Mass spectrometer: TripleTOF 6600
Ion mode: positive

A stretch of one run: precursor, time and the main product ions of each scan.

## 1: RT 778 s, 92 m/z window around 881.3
• 634.687; 85%
• 671.627; 75%
• 700.498; 64%
• 700.670; 70%
• 754.146; 66%
• 756.586; 80%
• 761.619; 100%
• 785.635; 68%
• 808.538; 62%
• 824.550; 69%

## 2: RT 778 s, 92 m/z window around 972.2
• 704.618; 64%
• 746.678; 49%
• 751.510; 69%
• 751.741; 50%
• 764.523; 100%
• 791.087; 51%
• 840.503; 58%
• 856.573; 59%
• 867.530; 71%
• 920.654; 49%

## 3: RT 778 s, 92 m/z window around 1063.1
• 749.536; 71%
• 772.582; 100%
• 793.536; 97%
• 810.514; 66%
• 820.437; 66%
• 844.451; 67%
• 867.542; 76%
• 875.484; 77%
• 929.498; 66%
• 948.398; 66%

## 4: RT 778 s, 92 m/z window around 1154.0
• 741.583; 73%
• 791.466; 56%
• 872.534; 53%
• 876.469; 66%
• 907.430; 60%
• 929.361; 82%
• 936.600; 55%
• 957.472; 62%
• 1024.338; 100%
• 1041.404; 58%

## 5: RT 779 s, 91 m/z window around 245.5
• 149.020; 20%
• 182.959; 23%
• 205.084; 20%
• 217.103; 19%
• 223.061; 30%
• 223.986; 24%
• 230.246; 100%
• 269.955; 83%
• 271.953; 73%
• 279.156; 24%

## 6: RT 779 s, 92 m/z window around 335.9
• 281.049; 100%
• 282.050; 30%
• 283.047; 19%
• 297.079; 74%
• 298.079; 18%
• 299.065; 24%
• 301.138; 55%
• 313.900; 17%
• 360.884; 14%
• 371.099; 13%

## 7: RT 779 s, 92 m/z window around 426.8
• 371.793; 65%
• 393.296; 47%
• 421.326; 50%
• 425.205; 37%
• 430.887; 44%
• 441.798; 84%
• 445.118; 43%
• 445.789; 73%
• 449.790; 100%
• 450.791; 44%

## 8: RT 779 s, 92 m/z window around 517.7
• 371.792; 24%
• 441.799; 100%
• 442.797; 37%
• 443.797; 31%
• 445.794; 91%
• 446.794; 25%
• 449.786; 32%
• 459.807; 18%
• 463.799; 17%
• 482.825; 16%

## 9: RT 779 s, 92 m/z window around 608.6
• 355.063; 100%
• 356.068; 93%
• 441.795; 65%
• 489.745; 81%
• 496.692; 73%
• 526.727; 66%
• 539.663; 67%
• 559.715; 66%
• 578.843; 79%
• 587.641; 65%

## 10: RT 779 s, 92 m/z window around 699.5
• 214.914; 96%
• 546.695; 88%
• 552.715; 85%
• 562.608; 82%
• 571.679; 80%
• 577.750; 90%
• 608.647; 86%
• 608.735; 100%
• 633.664; 87%
• 644.640; 88%

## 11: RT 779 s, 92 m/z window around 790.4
• 593.653; 62%
• 616.683; 52%
• 629.710; 53%
• 633.018; 55%
• 658.685; 54%
• 667.580; 54%
• 668.698; 100%
• 670.628; 55%
• 673.615; 46%
• 681.638; 46%

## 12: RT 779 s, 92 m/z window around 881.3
• 635.578; 50%
• 659.624; 92%
• 663.721; 82%
• 668.666; 57%
• 730.537; 100%
• 752.557; 55%
• 777.557; 56%
• 780.519; 50%
• 785.581; 50%
• 824.465; 57%

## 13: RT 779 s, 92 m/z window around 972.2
• 777.522; 96%
• 780.617; 70%
• 782.640; 74%
• 784.627; 100%
• 802.535; 90%
• 814.495; 75%
• 827.549; 76%
• 843.588; 77%
• 848.580; 69%
• 851.487; 77%

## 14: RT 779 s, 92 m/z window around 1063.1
• 748.610; 55%
• 785.498; 45%
• 820.407; 46%
• 851.647; 59%
• 852.546; 100%
• 857.538; 59%
• 919.539; 49%
• 929.420; 55%
• 952.398; 62%
• 965.452; 91%

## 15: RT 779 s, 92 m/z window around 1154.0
• 814.572; 84%
• 871.551; 80%
• 910.426; 85%
• 914.449; 95%
• 921.673; 76%
• 934.477; 83%
• 952.403; 100%
• 966.440; 58%
• 989.488; 66%
• 1006.475; 66%

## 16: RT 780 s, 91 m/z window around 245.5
• 149.020; 25%
• 182.958; 32%
• 217.104; 19%
• 223.061; 35%
• 223.987; 26%
• 230.245; 96%
• 239.086; 20%
• 269.954; 100%
• 271.953; 89%
• 279.155; 25%

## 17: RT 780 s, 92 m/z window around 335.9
• 281.047; 100%
• 282.049; 24%
• 283.046; 15%
• 297.079; 69%
• 298.081; 17%
• 299.061; 16%
• 301.138; 63%
• 302.143; 12%
• 313.900; 14%
• 360.884; 17%

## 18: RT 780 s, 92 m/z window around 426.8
• 214.917; 44%
• 393.299; 50%
• 404.789; 44%
• 413.789; 45%
• 421.329; 47%
• 432.883; 74%
• 441.799; 100%
• 443.801; 50%
• 445.792; 67%
• 449.788; 99%

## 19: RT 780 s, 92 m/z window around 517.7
• 371.791; 29%
• 439.803; 14%
• 441.798; 100%
• 442.799; 36%
• 443.799; 29%
• 445.794; 86%
• 446.792; 27%
• 447.792; 16%
• 449.786; 39%
• 482.824; 15%

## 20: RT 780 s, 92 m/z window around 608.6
• 355.068; 100%
• 356.065; 73%
• 442.795; 44%
• 470.749; 46%
• 474.824; 47%
• 501.758; 49%
• 519.652; 53%
• 521.731; 45%
• 558.687; 48%
• 616.135; 47%

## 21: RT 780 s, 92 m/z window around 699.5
• 341.012; 77%
• 524.843; 78%
• 566.629; 92%
• 568.788; 77%
• 578.691; 78%
• 597.743; 95%
• 602.624; 87%
• 620.582; 96%
• 622.695; 85%
• 666.567; 100%

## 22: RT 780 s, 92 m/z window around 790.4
• 609.680; 69%
• 639.647; 86%
• 640.633; 86%
• 680.632; 65%
• 684.554; 79%
• 690.738; 100%
• 706.601; 56%
• 724.575; 59%
• 737.567; 60%
• 761.437; 55%

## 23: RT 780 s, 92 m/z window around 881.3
• 644.640; 100%
• 682.691; 62%
• 685.613; 62%
• 695.700; 63%
• 719.466; 77%
• 720.546; 70%
• 746.580; 78%
• 797.519; 61%
• 806.620; 61%
• 851.447; 63%

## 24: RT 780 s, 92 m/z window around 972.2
• 659.596; 68%
• 710.566; 74%
• 731.567; 68%
• 748.533; 69%
• 783.541; 88%
• 790.597; 64%
• 823.591; 65%
• 832.465; 91%
• 843.597; 66%
• 863.391; 100%

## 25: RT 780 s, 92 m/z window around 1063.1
• 724.666; 54%
• 744.558; 49%
• 783.643; 56%
• 799.597; 51%
• 827.471; 55%
• 842.541; 52%
• 854.523; 53%
• 864.511; 100%
• 899.497; 63%
• 920.445; 49%

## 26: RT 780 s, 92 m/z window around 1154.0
• 765.518; 92%
• 789.650; 93%
• 804.604; 54%
• 809.501; 67%
• 909.424; 100%
• 909.513; 86%
• 938.432; 58%
• 982.603; 59%
• 999.387; 67%
• 1027.334; 61%

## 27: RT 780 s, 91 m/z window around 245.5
• 149.020; 25%
• 182.959; 29%
• 217.103; 22%
• 223.061; 40%
• 223.985; 28%
• 230.245; 93%
• 269.955; 100%
• 271.953; 92%
• 279.156; 24%
• 281.045; 21%

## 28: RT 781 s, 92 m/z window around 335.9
• 281.046; 100%
• 282.048; 30%
• 283.047; 18%
• 297.078; 75%
• 298.079; 21%
• 299.066; 26%
• 301.137; 76%
• 313.902; 15%
• 358.885; 13%
• 360.885; 18%

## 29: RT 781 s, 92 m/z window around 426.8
• 214.916; 33%
• 367.800; 37%
• 371.792; 40%
• 404.791; 33%
• 421.327; 38%
• 441.804; 75%
• 442.801; 32%
• 445.789; 56%
• 447.795; 36%
• 449.790; 100%

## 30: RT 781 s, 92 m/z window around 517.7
• 371.793; 26%
• 439.802; 15%
• 441.798; 100%
• 442.800; 37%
• 443.799; 28%
• 445.793; 80%
• 446.793; 28%
• 447.791; 20%
• 449.784; 31%
• 459.808; 22%

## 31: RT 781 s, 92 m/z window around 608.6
• 288.920; 67%
• 355.064; 100%
• 356.071; 78%
• 441.794; 76%
• 447.747; 61%
• 526.740; 79%
• 537.616; 58%
• 558.732; 60%
• 560.728; 66%
• 563.677; 62%

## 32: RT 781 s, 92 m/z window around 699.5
• 524.691; 54%
• 539.787; 61%
• 542.671; 53%
• 549.722; 49%
• 570.732; 61%
• 584.681; 53%
• 585.575; 59%
• 593.626; 64%
• 614.654; 100%
• 637.719; 55%

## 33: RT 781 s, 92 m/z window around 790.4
• 552.705; 53%
• 569.657; 64%
• 627.651; 100%
• 635.676; 62%
• 687.895; 48%
• 689.562; 48%
• 693.732; 51%
• 704.659; 49%
• 720.580; 71%
• 722.724; 50%

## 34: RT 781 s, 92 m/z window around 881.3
• 612.725; 82%
• 709.537; 80%
• 715.618; 80%
• 722.548; 80%
• 732.670; 81%
• 744.037; 82%
• 746.546; 82%
• 748.597; 100%
• 772.616; 83%
• 774.494; 92%

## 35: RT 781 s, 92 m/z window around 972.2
• 717.539; 69%
• 741.545; 77%
• 746.660; 74%
• 758.572; 71%
• 759.549; 67%
• 800.568; 98%
• 850.492; 75%
• 865.375; 68%
• 893.623; 100%
• 933.416; 79%

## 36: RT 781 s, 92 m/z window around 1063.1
• 784.556; 67%
• 829.549; 100%
• 892.445; 96%
• 896.574; 72%
• 914.049; 65%
• 916.517; 73%
• 929.569; 65%
• 943.376; 74%
• 1039.463; 77%
• 1148.598; 72%

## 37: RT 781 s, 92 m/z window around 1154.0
• 697.631; 84%
• 905.499; 96%
• 918.530; 86%
• 938.527; 87%
• 949.437; 82%
• 989.349; 100%
• 994.383; 89%
• 1058.549; 80%
• 1061.535; 81%
• 1087.457; 82%

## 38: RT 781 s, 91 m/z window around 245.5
• 149.020; 28%
• 182.959; 32%
• 223.060; 41%
• 223.985; 36%
• 230.245; 71%
• 239.085; 22%
• 269.955; 100%
• 271.954; 98%
• 279.155; 26%
• 281.047; 23%

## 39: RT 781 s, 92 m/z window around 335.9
• 281.047; 100%
• 282.048; 28%
• 283.046; 19%
• 297.079; 70%
• 298.078; 20%
• 299.058; 16%
• 301.138; 59%
• 313.903; 18%
• 358.885; 17%
• 360.883; 20%

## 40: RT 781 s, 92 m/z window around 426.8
• 214.915; 63%
• 371.793; 79%
• 388.280; 43%
• 399.341; 46%
• 421.324; 60%
• 430.885; 47%
• 432.881; 43%
• 441.793; 100%
• 445.793; 77%
• 449.781; 91%

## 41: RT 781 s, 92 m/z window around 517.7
• 371.791; 29%
• 404.786; 15%
• 441.797; 100%
• 442.796; 45%
• 443.802; 31%
• 445.792; 94%
• 446.794; 32%
• 449.785; 26%
• 459.809; 15%
• 463.805; 14%

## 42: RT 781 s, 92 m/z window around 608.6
• 355.066; 100%
• 441.773; 39%
• 446.790; 40%
• 501.782; 43%
• 549.627; 34%
• 567.705; 40%
• 577.736; 34%
• 607.251; 43%
• 610.182; 47%
• 616.125; 36%

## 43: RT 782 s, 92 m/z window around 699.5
• 455.789; 82%
• 512.794; 91%
• 517.743; 85%
• 573.600; 82%
• 575.772; 89%
• 582.628; 100%
• 629.622; 97%
• 636.682; 79%
• 638.737; 79%
• 676.867; 74%

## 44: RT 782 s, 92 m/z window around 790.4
• 597.660; 93%
• 609.625; 75%
• 610.646; 81%
• 618.686; 69%
• 642.753; 84%
• 646.596; 100%
• 658.679; 78%
• 667.692; 72%
• 699.583; 67%
• 701.568; 81%

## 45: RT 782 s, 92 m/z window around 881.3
• 655.587; 67%
• 711.618; 100%
• 733.618; 81%
• 749.646; 75%
• 760.594; 76%
• 789.661; 88%
• 801.439; 85%
• 822.547; 72%
• 824.554; 65%
• 825.631; 72%

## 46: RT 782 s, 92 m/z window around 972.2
• 650.579; 83%
• 673.612; 76%
• 728.647; 87%
• 729.649; 79%
• 764.462; 90%
• 787.602; 82%
• 823.507; 74%
• 845.506; 94%
• 853.470; 76%
• 864.563; 100%

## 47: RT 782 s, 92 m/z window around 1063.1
• 288.916; 60%
• 791.541; 100%
• 799.501; 74%
• 820.633; 54%
• 830.582; 58%
• 847.507; 90%
• 849.599; 62%
• 857.521; 52%
• 915.499; 65%
• 923.648; 58%

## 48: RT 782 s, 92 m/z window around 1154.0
• 804.645; 59%
• 819.569; 59%
• 897.347; 62%
• 898.387; 83%
• 932.455; 63%
• 946.536; 64%
• 959.511; 100%
• 977.428; 65%
• 994.512; 65%
• 1025.464; 66%

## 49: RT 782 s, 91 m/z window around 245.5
• 149.021; 24%
• 182.959; 35%
• 205.083; 20%
• 217.104; 22%
• 223.062; 34%
• 223.986; 25%
• 230.244; 60%
• 269.955; 100%
• 271.954; 89%
• 279.155; 26%

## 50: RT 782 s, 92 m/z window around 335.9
• 281.047; 100%
• 282.049; 28%
• 283.043; 14%
• 297.079; 82%
• 298.079; 23%
• 299.067; 23%
• 301.137; 66%
• 308.085; 13%
• 313.904; 15%
• 360.885; 19%

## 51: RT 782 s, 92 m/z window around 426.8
• 371.788; 38%
• 399.343; 37%
• 404.793; 38%
• 421.321; 37%
• 430.881; 35%
• 441.795; 68%
• 442.797; 44%
• 445.114; 34%
• 445.789; 68%
• 449.790; 100%

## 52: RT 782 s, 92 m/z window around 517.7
• 371.792; 25%
• 441.797; 100%
• 442.796; 36%
• 443.797; 29%
• 445.790; 86%
• 446.794; 25%
• 447.791; 15%
• 449.785; 32%
• 459.810; 18%
• 482.824; 15%

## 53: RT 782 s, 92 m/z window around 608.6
• 355.063; 100%
• 540.704; 44%
• 545.776; 51%
• 548.760; 46%
• 549.740; 65%
• 552.733; 56%
• 559.740; 52%
• 562.706; 77%
• 610.175; 84%
• 610.700; 47%

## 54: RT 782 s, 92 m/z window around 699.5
• 429.081; 67%
• 430.077; 67%
• 550.664; 73%
• 591.550; 79%
• 594.638; 73%
• 616.718; 65%
• 624.641; 87%
• 629.763; 100%
• 638.706; 69%
• 688.687; 82%

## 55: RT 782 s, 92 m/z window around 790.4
• 537.666; 65%
• 625.598; 70%
• 637.641; 100%
• 641.648; 65%
• 644.626; 71%
• 654.619; 60%
• 664.635; 63%
• 674.626; 85%
• 675.162; 61%
• 704.581; 62%

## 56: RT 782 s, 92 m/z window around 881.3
• 703.659; 54%
• 708.605; 57%
• 714.611; 49%
• 730.560; 100%
• 756.683; 56%
• 758.707; 46%
• 760.650; 46%
• 778.548; 70%
• 804.541; 50%
• 809.501; 47%

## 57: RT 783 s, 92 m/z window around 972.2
• 688.656; 75%
• 691.543; 52%
• 706.634; 100%
• 746.573; 79%
• 776.699; 68%
• 785.570; 68%
• 786.549; 50%
• 828.591; 76%
• 834.614; 58%
• 934.435; 54%

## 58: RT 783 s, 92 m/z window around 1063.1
• 714.596; 76%
• 788.486; 48%
• 808.555; 49%
• 816.497; 76%
• 821.582; 57%
• 829.470; 49%
• 846.475; 69%
• 900.498; 100%
• 914.490; 46%
• 926.450; 46%

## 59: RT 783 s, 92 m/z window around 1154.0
• 863.517; 55%
• 886.435; 56%
• 894.422; 50%
• 897.423; 50%
• 913.537; 68%
• 922.528; 51%
• 986.419; 100%
• 996.383; 59%
• 1036.379; 51%
• 1041.442; 60%

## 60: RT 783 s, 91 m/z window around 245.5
• 149.020; 26%
• 182.958; 37%
• 214.913; 23%
• 223.060; 40%
• 223.986; 27%
• 230.246; 53%
• 269.955; 100%
• 271.954; 99%
• 273.951; 21%
• 279.155; 24%

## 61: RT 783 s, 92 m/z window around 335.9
• 281.049; 100%
• 282.048; 29%
• 283.044; 15%
• 297.079; 67%
• 298.079; 14%
• 299.066; 25%
• 301.137; 62%
• 313.902; 15%
• 360.884; 15%
• 371.097; 12%

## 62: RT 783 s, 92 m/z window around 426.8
• 214.913; 38%
• 371.791; 49%
• 393.293; 56%
• 399.346; 63%
• 404.790; 38%
• 421.325; 58%
• 441.796; 50%
• 445.116; 44%
• 445.790; 69%
• 449.786; 100%

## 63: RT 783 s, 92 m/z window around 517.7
• 371.790; 28%
• 404.791; 15%
• 441.798; 100%
• 442.798; 32%
• 443.797; 24%
• 445.791; 73%
• 446.790; 23%
• 449.786; 22%
• 463.804; 13%
• 482.820; 13%

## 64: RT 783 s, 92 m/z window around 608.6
• 355.072; 100%
• 449.708; 93%
• 479.762; 80%
• 512.683; 83%
• 521.711; 78%
• 526.741; 90%
• 538.731; 82%
• 554.731; 81%
• 570.694; 82%
• 582.647; 94%

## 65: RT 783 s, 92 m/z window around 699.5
• 520.733; 62%
• 560.696; 83%
• 576.697; 92%
• 580.598; 68%
• 584.681; 85%
• 600.678; 58%
• 602.656; 100%
• 606.646; 67%
• 633.721; 57%
• 641.631; 80%

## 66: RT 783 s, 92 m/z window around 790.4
• 474.840; 98%
• 610.573; 74%
• 630.641; 82%
• 632.616; 75%
• 639.635; 76%
• 640.684; 76%
• 643.667; 100%
• 666.602; 84%
• 686.640; 78%
• 697.739; 86%

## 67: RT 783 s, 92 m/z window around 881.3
• 678.552; 100%
• 682.613; 55%
• 709.472; 51%
• 711.647; 64%
• 736.516; 57%
• 737.584; 73%
• 747.539; 55%
• 772.478; 48%
• 796.483; 54%
• 797.554; 49%

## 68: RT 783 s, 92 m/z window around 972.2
• 727.600; 67%
• 739.561; 62%
• 753.632; 75%
• 773.387; 57%
• 780.592; 60%
• 785.298; 57%
• 796.609; 99%
• 831.569; 59%
• 859.482; 100%
• 894.700; 54%

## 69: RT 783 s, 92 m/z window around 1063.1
• 805.506; 66%
• 806.554; 66%
• 829.562; 100%
• 834.492; 74%
• 918.482; 77%
• 926.503; 63%
• 940.512; 64%
• 947.494; 71%
• 954.570; 64%
• 990.544; 66%

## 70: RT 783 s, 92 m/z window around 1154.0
• 754.521; 87%
• 796.566; 60%
• 802.589; 100%
• 874.424; 70%
• 878.397; 91%
• 906.417; 92%
• 909.533; 64%
• 935.447; 58%
• 947.536; 76%
• 948.425; 58%

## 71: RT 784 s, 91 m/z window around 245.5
• 149.020; 21%
• 182.959; 29%
• 217.105; 20%
• 223.060; 33%
• 223.985; 28%
• 230.245; 38%
• 269.955; 100%
• 271.954; 80%
• 279.157; 23%
• 281.048; 19%

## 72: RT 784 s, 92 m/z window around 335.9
• 281.048; 100%
• 282.046; 29%
• 283.042; 18%
• 297.077; 70%
• 298.081; 19%
• 299.076; 16%
• 301.137; 67%
• 355.064; 13%
• 358.887; 16%
• 360.885; 18%

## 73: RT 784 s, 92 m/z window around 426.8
• 320.916; 43%
• 341.016; 38%
• 371.791; 73%
• 404.788; 40%
• 421.326; 40%
• 430.883; 58%
• 441.794; 100%
• 445.118; 36%
• 445.790; 45%
• 449.787; 64%

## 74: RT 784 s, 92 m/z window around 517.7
• 371.794; 23%
• 441.797; 100%
• 442.796; 42%
• 443.796; 29%
• 445.791; 94%
• 446.791; 28%
• 447.791; 17%
• 449.785; 33%
• 459.808; 20%
• 463.798; 17%

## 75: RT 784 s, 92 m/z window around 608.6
• 214.915; 47%
• 355.069; 100%
• 441.797; 45%
• 443.801; 38%
• 480.672; 49%
• 485.772; 42%
• 501.686; 45%
• 527.747; 46%
• 530.718; 44%
• 563.733; 37%

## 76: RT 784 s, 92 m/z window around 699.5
• 499.723; 70%
• 543.700; 79%
• 555.750; 77%
• 572.674; 78%
• 574.608; 75%
• 595.664; 67%
• 618.652; 100%
• 646.533; 86%
• 656.733; 68%
• 691.143; 66%

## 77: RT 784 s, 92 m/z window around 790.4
• 588.655; 56%
• 601.645; 66%
• 629.626; 63%
• 644.617; 69%
• 669.617; 48%
• 669.667; 59%
• 675.614; 100%
• 696.612; 55%
• 702.598; 61%
• 715.533; 67%

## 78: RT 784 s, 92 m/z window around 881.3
• 639.604; 73%
• 676.513; 75%
• 688.642; 92%
• 696.744; 93%
• 710.564; 77%
• 713.617; 77%
• 727.581; 78%
• 753.561; 97%
• 805.613; 100%
• 856.469; 75%

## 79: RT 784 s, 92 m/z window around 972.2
• 714.638; 100%
• 746.560; 85%
• 770.606; 78%
• 786.516; 79%
• 795.466; 79%
• 803.459; 80%
• 820.624; 80%
• 825.665; 81%
• 848.520; 82%
• 862.494; 82%

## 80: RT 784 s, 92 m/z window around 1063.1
• 734.606; 67%
• 770.622; 62%
• 806.428; 70%
• 832.499; 100%
• 840.433; 57%
• 855.540; 58%
• 861.641; 65%
• 863.658; 65%
• 902.594; 60%
• 914.640; 82%

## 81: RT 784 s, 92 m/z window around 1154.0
• 757.496; 77%
• 853.452; 81%
• 919.322; 75%
• 924.516; 75%
• 944.566; 76%
• 1011.321; 89%
• 1015.446; 79%
• 1020.547; 74%
• 1038.316; 75%
• 1041.362; 100%

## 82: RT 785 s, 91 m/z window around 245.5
• 149.021; 29%
• 182.959; 44%
• 217.104; 32%
• 223.060; 49%
• 223.986; 27%
• 230.243; 49%
• 269.954; 100%
• 271.953; 100%
• 279.156; 40%
• 281.047; 23%

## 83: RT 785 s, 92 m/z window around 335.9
• 281.049; 100%
• 282.048; 31%
• 283.045; 15%
• 297.080; 72%
• 298.081; 20%
• 299.068; 24%
• 301.137; 68%
• 313.900; 20%
• 327.259; 15%
• 360.883; 19%

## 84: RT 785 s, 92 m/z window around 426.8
• 344.871; 38%
• 371.795; 48%
• 393.290; 45%
• 404.789; 49%
• 425.214; 39%
• 430.886; 46%
• 441.792; 100%
• 445.794; 84%
• 446.789; 54%
• 449.788; 92%

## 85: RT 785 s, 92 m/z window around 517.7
• 371.793; 30%
• 439.805; 15%
• 441.800; 100%
• 442.798; 42%
• 443.799; 33%
• 445.793; 80%
• 446.792; 23%
• 447.790; 14%
• 449.789; 27%
• 459.811; 16%

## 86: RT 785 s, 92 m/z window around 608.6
• 214.917; 72%
• 442.798; 76%
• 470.764; 78%
• 498.753; 87%
• 502.744; 100%
• 516.748; 82%
• 522.716; 70%
• 556.708; 72%
• 562.718; 72%
• 610.184; 81%

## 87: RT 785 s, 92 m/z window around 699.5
• 214.918; 61%
• 497.742; 56%
• 503.692; 56%
• 557.667; 54%
• 580.758; 100%
• 584.623; 65%
• 585.656; 68%
• 600.743; 51%
• 619.628; 72%
• 624.644; 86%

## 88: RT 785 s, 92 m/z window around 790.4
• 288.924; 62%
• 598.618; 89%
• 614.667; 90%
• 624.620; 88%
• 638.628; 59%
• 664.658; 100%
• 668.654; 76%
• 668.795; 61%
• 692.668; 68%
• 695.645; 74%

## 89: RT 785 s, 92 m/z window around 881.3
• 611.725; 73%
• 660.617; 66%
• 696.632; 100%
• 716.557; 72%
• 726.641; 79%
• 728.585; 66%
• 758.685; 61%
• 762.583; 81%
• 808.631; 83%
• 922.001; 78%

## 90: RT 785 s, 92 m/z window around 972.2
• 731.611; 77%
• 742.609; 84%
• 748.453; 60%
• 765.570; 85%
• 772.552; 67%
• 802.639; 69%
• 806.569; 100%
• 811.429; 63%
• 812.498; 63%
• 848.536; 90%

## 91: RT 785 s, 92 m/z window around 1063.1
• 768.454; 81%
• 792.528; 82%
• 844.450; 96%
• 851.589; 85%
• 873.448; 86%
• 889.541; 82%
• 912.430; 83%
• 922.375; 100%
• 960.398; 91%
• 1012.528; 81%

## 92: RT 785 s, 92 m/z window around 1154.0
• 852.411; 96%
• 890.494; 78%
• 913.480; 89%
• 925.474; 100%
• 964.452; 92%
• 967.494; 92%
• 969.539; 72%
• 978.595; 72%
• 998.560; 83%
• 1013.498; 73%

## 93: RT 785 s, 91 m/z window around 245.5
• 149.020; 27%
• 182.959; 32%
• 217.104; 21%
• 223.061; 42%
• 223.984; 24%
• 230.244; 38%
• 239.085; 21%
• 269.954; 100%
• 271.953; 84%
• 279.155; 29%

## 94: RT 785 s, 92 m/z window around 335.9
• 281.048; 100%
• 282.048; 26%
• 283.043; 16%
• 297.077; 66%
• 298.078; 19%
• 299.063; 26%
• 301.138; 60%
• 308.086; 12%
• 358.886; 13%
• 360.883; 20%

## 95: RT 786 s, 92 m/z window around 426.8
• 371.795; 75%
• 393.296; 54%
• 399.348; 49%
• 401.223; 47%
• 429.087; 48%
• 441.791; 63%
• 441.806; 48%
• 445.792; 100%
• 449.783; 64%
• 449.802; 46%

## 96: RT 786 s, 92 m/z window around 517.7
• 371.791; 25%
• 439.802; 14%
• 441.796; 100%
• 442.798; 38%
• 443.798; 28%
• 445.793; 83%
• 446.793; 24%
• 447.795; 14%
• 449.789; 28%
• 482.826; 16%

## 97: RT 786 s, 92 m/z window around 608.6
• 355.068; 100%
• 480.707; 51%
• 501.707; 51%
• 506.742; 57%
• 525.257; 47%
• 529.763; 64%
• 547.679; 46%
• 558.730; 48%
• 562.723; 60%
• 570.704; 45%

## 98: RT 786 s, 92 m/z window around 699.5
• 441.810; 100%
• 569.698; 69%
• 578.661; 80%
• 581.651; 69%
• 591.646; 70%
• 611.688; 71%
• 617.565; 77%
• 618.625; 88%
• 627.714; 78%
• 635.628; 73%

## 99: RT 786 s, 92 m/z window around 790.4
• 574.674; 100%
• 598.678; 60%
• 628.733; 68%
• 674.686; 70%
• 685.614; 71%
• 710.577; 75%
• 722.606; 59%
• 734.516; 67%
• 738.530; 60%
• 748.582; 60%

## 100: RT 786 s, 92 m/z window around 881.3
• 572.610; 61%
• 668.621; 100%
• 689.628; 70%
• 717.528; 87%
• 727.529; 72%
• 729.552; 72%
• 730.058; 82%
• 765.621; 60%
• 767.475; 74%
• 798.549; 61%

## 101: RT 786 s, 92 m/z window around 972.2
• 709.573; 100%
• 729.523; 51%
• 750.529; 75%
• 790.441; 53%
• 793.495; 60%
• 795.594; 64%
• 800.521; 78%
• 807.579; 53%
• 833.501; 72%
• 894.458; 94%

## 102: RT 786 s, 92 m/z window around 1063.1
• 755.688; 70%
• 763.628; 86%
• 772.571; 70%
• 782.621; 71%
• 874.440; 75%
• 875.458; 100%
• 877.446; 75%
• 915.395; 77%
• 931.601; 77%
• 971.412; 79%

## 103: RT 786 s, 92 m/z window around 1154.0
• 784.414; 74%
• 784.570; 60%
• 792.490; 71%
• 808.509; 82%
• 864.675; 63%
• 944.483; 66%
• 953.474; 100%
• 977.505; 60%
• 1025.384; 61%
• 1028.354; 100%

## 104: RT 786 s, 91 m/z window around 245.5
• 182.959; 30%
• 214.914; 22%
• 223.060; 39%
• 223.985; 29%
• 230.245; 36%
• 239.086; 19%
• 269.955; 100%
• 271.952; 88%
• 273.950; 18%
• 279.156; 28%

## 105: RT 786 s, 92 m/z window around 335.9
• 281.047; 100%
• 282.048; 26%
• 283.046; 16%
• 297.077; 66%
• 298.080; 15%
• 299.064; 27%
• 301.137; 55%
• 313.900; 16%
• 358.885; 14%
• 360.886; 14%

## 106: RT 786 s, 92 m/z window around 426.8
• 371.795; 69%
• 393.294; 54%
• 398.235; 57%
• 399.347; 39%
• 401.224; 40%
• 421.318; 50%
• 435.305; 41%
• 441.802; 64%
• 445.796; 51%
• 449.785; 100%

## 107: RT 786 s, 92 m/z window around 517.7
• 371.792; 29%
• 439.804; 15%
• 441.798; 97%
• 442.797; 40%
• 443.797; 33%
• 445.790; 100%
• 446.794; 30%
• 447.790; 16%
• 449.786; 38%
• 459.807; 18%

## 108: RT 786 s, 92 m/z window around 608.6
• 356.066; 86%
• 474.760; 68%
• 498.710; 95%
• 506.725; 79%
• 508.756; 66%
• 516.744; 66%
• 551.732; 100%
• 571.710; 67%
• 581.730; 95%
• 610.174; 69%

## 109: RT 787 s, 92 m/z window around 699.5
• 548.705; 100%
• 573.694; 60%
• 578.705; 74%
• 585.724; 63%
• 588.721; 69%
• 598.633; 61%
• 614.714; 100%
• 635.615; 75%
• 638.639; 63%
• 663.721; 64%

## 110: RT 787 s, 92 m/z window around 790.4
• 568.688; 72%
• 629.646; 58%
• 632.610; 76%
• 651.609; 89%
• 658.617; 92%
• 670.722; 72%
• 671.593; 63%
• 683.607; 100%
• 683.667; 82%
• 703.662; 61%

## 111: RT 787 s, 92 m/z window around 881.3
• 670.593; 100%
• 717.660; 83%
• 727.517; 90%
• 747.543; 63%
• 751.578; 67%
• 752.659; 78%
• 759.500; 64%
• 772.543; 72%
• 792.592; 65%
• 826.366; 74%

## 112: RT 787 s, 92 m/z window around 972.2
• 652.601; 75%
• 703.526; 59%
• 773.536; 85%
• 778.562; 82%
• 797.584; 90%
• 800.543; 70%
• 836.629; 64%
• 843.543; 100%
• 859.489; 87%
• 881.483; 66%

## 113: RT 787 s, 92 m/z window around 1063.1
• 724.586; 44%
• 735.495; 69%
• 822.555; 47%
• 830.656; 47%
• 842.571; 68%
• 848.556; 47%
• 852.514; 53%
• 856.568; 48%
• 858.647; 48%
• 896.537; 100%

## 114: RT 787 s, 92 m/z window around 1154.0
• 774.587; 79%
• 857.430; 58%
• 908.403; 59%
• 917.404; 86%
• 919.585; 73%
• 930.346; 100%
• 933.461; 60%
• 942.443; 67%
• 1005.384; 62%
• 1042.425; 71%

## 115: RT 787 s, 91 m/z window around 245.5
• 149.021; 19%
• 182.958; 34%
• 223.060; 32%
• 223.986; 33%
• 230.244; 30%
• 269.955; 100%
• 271.953; 82%
• 273.949; 20%
• 279.156; 19%
• 281.047; 19%

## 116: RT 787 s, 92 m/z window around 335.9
• 281.047; 100%
• 282.048; 23%
• 283.044; 20%
• 297.078; 69%
• 298.078; 19%
• 299.061; 19%
• 301.138; 58%
• 313.899; 22%
• 360.885; 17%
• 376.256; 34%

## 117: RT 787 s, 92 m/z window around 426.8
• 376.255; 41%
• 398.238; 100%
• 399.239; 26%
• 421.316; 44%
• 422.321; 13%
• 435.303; 60%
• 436.306; 16%
• 441.800; 17%
• 445.795; 12%
• 449.786; 13%

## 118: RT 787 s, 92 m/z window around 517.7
• 371.793; 23%
• 441.798; 100%
• 442.797; 43%
• 443.800; 35%
• 445.793; 92%
• 446.796; 30%
• 447.793; 19%
• 449.785; 34%
• 459.809; 19%
• 482.827; 18%
